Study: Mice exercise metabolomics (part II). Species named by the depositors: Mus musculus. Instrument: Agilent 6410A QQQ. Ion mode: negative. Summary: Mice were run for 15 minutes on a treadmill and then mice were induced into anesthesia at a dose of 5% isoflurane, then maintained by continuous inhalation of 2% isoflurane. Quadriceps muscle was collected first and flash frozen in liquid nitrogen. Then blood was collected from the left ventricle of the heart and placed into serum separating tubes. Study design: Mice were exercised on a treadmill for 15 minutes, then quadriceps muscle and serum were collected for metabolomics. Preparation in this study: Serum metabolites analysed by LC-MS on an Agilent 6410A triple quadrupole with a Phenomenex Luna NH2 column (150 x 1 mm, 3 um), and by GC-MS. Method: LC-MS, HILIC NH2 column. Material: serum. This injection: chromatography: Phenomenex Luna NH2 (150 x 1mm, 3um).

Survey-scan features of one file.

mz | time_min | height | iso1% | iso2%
177.047 | 29.01 | 1.2e3 | - | -
284.274 | 29.01 | 9.1e2 | - | -
257.823 | 29.02 | 1.5e3 | - | -
487.290 | 29.04 | 1.0e3 | - | -
115.081 | 29.06 | 1.7e3 | - | -
284.270 | 29.07 | 1.1e3 | - | -
253.019 | 29.07 | 9.7e2 | - | -
186.977 | 29.07 | 8.2e2 | - | -
233.929 | 29.11 | 2.4e3 | - | -
248.048 | 29.11 | 1.7e3 | - | -
255.825 | 29.11 | 1.3e3 | - | -
194.911 | 29.12 | 2.9e3 | - | -
487.286 | 29.12 | 1.0e3 | - | -
234.007 | 29.12 | 1.0e3 | - | -
329.098 | 29.12 | 9.0e2 | - | -
444.979 | 29.14 | 9.8e2 | - | -
157.127 | 29.16 | 2.8e3 | - | -
312.912 | 29.16 | 2.1e3 | - | -
193.057 | 29.16 | 2.0e3 | - | -
256.240 | 29.16 | 1.8e3 | - | -
180.995 | 29.16 | 8.4e2 | - | -
316.065 | 29.16 | 8.2e2 | - | -
272.888 | 29.17 | 1.7e3 | - | -
311.915 | 29.17 | 8.7e2 | - | -
334.152 | 29.17 | 8.6e2 | - | -
271.161 | 29.19 | 9.7e2 | - | -
287.916 | 29.21 | 1.9e3 | - | -
195.039 | 29.21 | 1.2e3 | - | -
271.089 | 29.21 | 9.9e2 | - | -
185.159 | 29.21 | 9.1e2 | - | -
257.932 | 29.22 | 8.4e2 | - | -
345.093 | 29.24 | 1.1e3 | - | -
230.991 | 29.24 | 9.7e2 | - | -
174.064 | 29.27 | 1.0e3 | - | -
880.025 | 29.27 | 9.5e2 | - | -
199.174 | 29.29 | 1.6e3 | - | -
314.913 | 29.29 | 1.0e3 | - | -
219.852 | 29.29 | 8.4e2 | - | -
248.050 | 29.31 | 1.8e3 | - | -
310.908 | 29.31 | 1.3e3 | - | -
330.977 | 29.31 | 1.2e3 | - | -
162.844 | 29.31 | 8.4e2 | - | -
143.112 | 29.32 | 2.2e3 | - | -
280.989 | 29.32 | 1.2e3 | - | -
136.895 | 29.32 | 9.5e2 | - | -
199.809 | 29.34 | 9.3e2 | - | -
192.073 | 29.34 | 8.0e2 | - | -
177.046 | 29.36 | 1.4e3 | - | -
196.907 | 29.36 | 1.3e3 | - | -
121.035 | 29.36 | 1.1e3 | - | -
257.928 | 29.36 | 9.1e2 | - | -
326.034 | 29.37 | 1.2e3 | - | -
297.829 | 29.37 | 9.5e2 | - | -
487.285 | 29.37 | 8.5e2 | - | -
115.080 | 29.41 | 1.7e3 | - | -
199.807 | 29.41 | 9.1e2 | - | -
250.982 | 29.41 | 8.9e2 | - | -
241.220 | 29.41 | 8.6e2 | - | -
256.241 | 29.44 | 1.5e3 | - | -
310.906 | 29.44 | 1.1e3 | - | -
288.073 | 29.44 | 8.2e2 | - | -
130.993 | 29.44 | 8.0e2 | - | -
314.909 | 29.46 | 1.3e3 | - | -
274.883 | 29.46 | 8.3e2 | - | -
225.084 | 29.46 | 8.1e2 | - | -
329.098 | 29.47 | 1.1e3 | - | -
219.849 | 29.47 | 8.7e2 | - | -
255.825 | 29.51 | 1.8e3 | - | -
274.055 | 29.51 | 1.5e3 | - | -
271.089 | 29.51 | 8.9e2 | - | -
366.893 | 29.51 | 8.8e2 | - | -
171.143 | 29.54 | 2.2e3 | - | -
173.962 | 29.54 | 1.4e3 | - | -
327.021 | 29.54 | 1.1e3 | - | -
284.273 | 29.54 | 8.3e2 | - | -
544.972 | 29.54 | 8.1e2 | - | -
265.152 | 29.56 | 2.4e3 | - | -
193.058 | 29.56 | 2.3e3 | - | -
325.023 | 29.56 | 2.0e3 | - | -
272.887 | 29.56 | 1.6e3 | - | -
345.096 | 29.56 | 1.1e3 | - | -
180.993 | 29.56 | 1.1e3 | - | -
330.084 | 29.56 | 8.2e2 | - | -
227.206 | 29.57 | 1.8e3 | - | -
174.064 | 29.57 | 8.6e2 | - | -
177.044 | 29.59 | 1.3e3 | - | -
129.097 | 29.59 | 1.1e3 | - | -
284.268 | 29.59 | 8.1e2 | - | -
339.039 | 29.61 | 1.6e3 | - | -
263.059 | 29.61 | 1.6e3 | - | -
332.926 | 29.61 | 1.1e3 | - | -
1033.987 | 29.62 | 1.3e3 | - | -
649.080 | 29.62 | 9.2e2 | - | -
157.128 | 29.64 | 3.1e3 | - | -
197.812 | 29.64 | 1.8e3 | - | -
331.107 | 29.64 | 8.2e2 | - | -
233.936 | 29.69 | 2.3e3 | - | -
256.248 | 29.69 | 1.4e3 | - | -
199.182 | 29.69 | 1.3e3 | - | -
326.038 | 29.69 | 9.6e2 | - | -
